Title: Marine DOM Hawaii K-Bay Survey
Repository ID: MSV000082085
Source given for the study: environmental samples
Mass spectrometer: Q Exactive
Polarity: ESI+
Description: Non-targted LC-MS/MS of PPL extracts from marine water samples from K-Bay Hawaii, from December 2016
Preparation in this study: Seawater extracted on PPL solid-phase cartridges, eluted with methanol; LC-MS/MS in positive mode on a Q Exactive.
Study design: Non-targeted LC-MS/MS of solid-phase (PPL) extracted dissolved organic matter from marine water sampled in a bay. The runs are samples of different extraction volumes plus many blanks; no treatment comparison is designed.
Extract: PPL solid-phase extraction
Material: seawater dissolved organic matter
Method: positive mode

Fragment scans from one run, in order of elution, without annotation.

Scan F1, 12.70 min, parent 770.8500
#ProductMz  abundance
90.9767  32
158.9642  49
226.9517  100
227.9548  6
294.9378  3
362.9262  21
430.9142  9

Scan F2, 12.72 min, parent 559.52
#ProductMz  abundance
82.9451  1
90.9766  3
101.0706  1
135.0032  1
162.9968  1
166.8832  1
226.9514  1
519.2609  21
559.5174  100

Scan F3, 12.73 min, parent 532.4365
#ProductMz  abundance
90.9767  33
107.9670  20
135.0029  2
158.9641  24
175.9544  4
226.9517  24
241.8296  2
243.9409  12
500.4034  5
532.4307  100

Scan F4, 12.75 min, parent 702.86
#ProductMz  abundance
87.0441  3
90.9767  38
158.9642  53
226.9517  100
227.9555  4
294.9380  5
362.9266  19
430.9146  5

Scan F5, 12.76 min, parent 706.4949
#ProductMz  abundance
383.1408  33
439.2035  59
495.2657  100
496.2691  40
551.3285  45
552.3314  21
607.3907  43
608.3943  24
663.4534  26
664.4567  19

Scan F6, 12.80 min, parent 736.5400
#ProductMz  abundance
75.1002  20
90.9767  61
107.9670  10
158.9644  69
226.9517  100
243.9420  22
266.8756  5
309.7574  5
362.9283  15
694.6567  5

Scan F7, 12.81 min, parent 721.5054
#ProductMz  abundance
87.0442  100
90.9769  24
91.9244  6
117.0912  6
158.9645  20
221.9232  5
226.9514  24
505.4009  49
519.2610  27
540.4160  5

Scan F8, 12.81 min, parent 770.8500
#ProductMz  abundance
90.9767  35
109.0760  3
158.9642  49
226.9517  100
227.9549  4
294.9385  4
362.9264  25
430.9145  11

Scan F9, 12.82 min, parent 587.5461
#ProductMz  abundance
80.9480  4
87.0444  2
90.9768  5
101.0710  11
158.9644  4
216.9220  7
226.9517  4
519.2608  39
520.2642  18
587.5491  100

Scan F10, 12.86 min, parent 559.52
#ProductMz  abundance
90.9766  4
133.9110  1
135.0030  2
162.9974  1
198.1105  1
218.9214  1
226.9515  1
357.1492  1
519.2616  20
559.5174  100

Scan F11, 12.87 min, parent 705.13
#ProductMz  abundance
87.0442  9
90.9767  29
158.9640  33
226.9516  47
439.2029  29
495.2672  74
551.3284  28
607.3907  42
663.4537  26
705.1304  100

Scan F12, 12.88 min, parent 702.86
#ProductMz  abundance
87.0442  7
90.9767  35
158.9642  49
226.9517  100
227.9550  4
294.9385  4
362.9266  19
430.9144  5

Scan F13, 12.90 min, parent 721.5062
#ProductMz  abundance
87.0441  100
90.9767  24
96.9112  6
102.8965  7
117.0907  12
158.9641  26
171.0448  6
226.9517  38
369.3475  6
519.2610  8

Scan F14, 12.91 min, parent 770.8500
#ProductMz  abundance
90.9767  33
158.9642  49
226.9517  100
227.9548  5
294.9381  5
362.9268  24
430.9142  11

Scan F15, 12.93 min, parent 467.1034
#ProductMz  abundance
89.0597  3
90.9768  2
97.0287  1
118.9758  2
124.8527  2
242.8211  1
467.1022  100

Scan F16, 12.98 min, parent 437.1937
#ProductMz  abundance
80.9481  19
87.9769  4
90.9767  18
104.0085  4
107.9669  17
147.0146  7
158.9650  5
216.9227  14
233.0263  6
437.1922  100

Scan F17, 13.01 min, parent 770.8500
#ProductMz  abundance
90.9767  33
158.9642  46
226.9517  100
227.9546  4
294.9381  4
362.9266  21
430.9140  10

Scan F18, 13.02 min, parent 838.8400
#ProductMz  abundance
87.0440  2
90.9766  28
158.9641  46
226.9516  100
227.9547  5
294.9380  6
362.9263  25
430.9139  20

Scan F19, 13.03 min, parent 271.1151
#ProductMz  abundance
124.0868  4
135.0027  64
136.0060  4
148.0869  10
162.9977  16
184.8890  3
230.1402  49
231.1237  22
254.2480  10
271.1149  100

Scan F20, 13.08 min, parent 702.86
#ProductMz  abundance
90.9767  33
158.9641  44
226.9516  100
227.9550  4
294.9382  6
362.9264  22
430.9136  6

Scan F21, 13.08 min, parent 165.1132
#ProductMz  abundance
83.0605  13
107.0603  44
108.0636  3
124.0869  100
125.0708  8
125.0819  5
148.0868  52
149.0903  5
165.1135  32

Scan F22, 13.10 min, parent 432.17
#ProductMz  abundance
90.9768  14
214.9182  19
232.9284  100
250.9384  65
268.0615  64
293.0574  31
309.0873  16
350.1140  34
391.1415  40
432.1678  64

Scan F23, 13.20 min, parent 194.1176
#ProductMz  abundance
84.9599  14
109.9587  11
111.9683  8
113.9637  6
135.0440  58
136.0475  7
141.9585  6
159.9694  6
170.9719  6
194.1176  100

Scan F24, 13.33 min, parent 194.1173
#ProductMz  abundance
82.9332  3
107.0491  4
109.9586  6
111.9681  5
135.0439  60
136.0474  6
141.9703  5
142.9782  5
170.9727  11
194.1174  100

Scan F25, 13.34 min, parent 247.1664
#ProductMz  abundance
84.9598  9
124.0870  100
125.0908  8
148.0867  4
201.9442  3
223.9202  4
224.9274  31
224.9596  6
237.9087  11
247.1673  3

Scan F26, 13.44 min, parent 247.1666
#ProductMz  abundance
84.9600  10
124.0869  100
125.0903  9
181.9187  3
201.9427  8
206.9486  11
223.9192  11
224.9274  59
224.9589  15
237.9086  23

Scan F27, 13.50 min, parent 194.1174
#ProductMz  abundance
107.0491  3
109.9586  3
135.0440  54
136.0475  7
141.9705  5
142.9782  6
170.9729  13
171.0379  2
176.9720  4
194.1175  100

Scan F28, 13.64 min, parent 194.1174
#ProductMz  abundance
82.9334  2
107.0494  5
118.9544  2
135.0440  57
136.0475  6
141.9704  7
142.9781  6
170.9729  11
176.9720  4
194.1176  100

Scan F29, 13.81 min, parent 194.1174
#ProductMz  abundance
82.9334  4
107.0491  5
109.9586  5
135.0440  56
136.0476  6
141.9703  10
142.9780  10
170.9732  21
176.9714  5
194.1175  100

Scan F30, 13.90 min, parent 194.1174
#ProductMz  abundance
82.9334  5
107.0492  4
109.9586  5
135.0440  57
136.0473  7
141.9704  12
142.9783  10
170.9733  19
176.9721  6
194.1176  100

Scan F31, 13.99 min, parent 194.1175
#ProductMz  abundance
82.9334  5
107.0489  5
135.0441  54
136.0472  6
141.9707  10
142.9783  8
163.0396  2
170.9729  22
176.9721  5
194.1175  100

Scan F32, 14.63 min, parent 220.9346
#ProductMz  abundance
90.9767  100
91.0542  20
118.0410  3
119.0491  65
135.0441  20
161.0961  2
163.0391  42
174.9849  18
178.1227  72
198.0008  8

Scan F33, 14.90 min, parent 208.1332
#ProductMz  abundance
84.9598  100
102.9703  16
125.9861  14
143.9968  33
149.0598  47
174.9848  18
184.9693  76
185.9276  14
203.9384  30
208.1332  37

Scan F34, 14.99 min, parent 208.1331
#ProductMz  abundance
84.9598  92
102.9702  21
125.9861  16
143.9968  24
149.0598  84
174.9852  23
184.9693  100
185.9280  15
203.9384  46
208.1334  61

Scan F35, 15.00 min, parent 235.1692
#ProductMz  abundance
83.8959  3
103.8695  3
179.1067  23
180.1109  4
235.1691  100
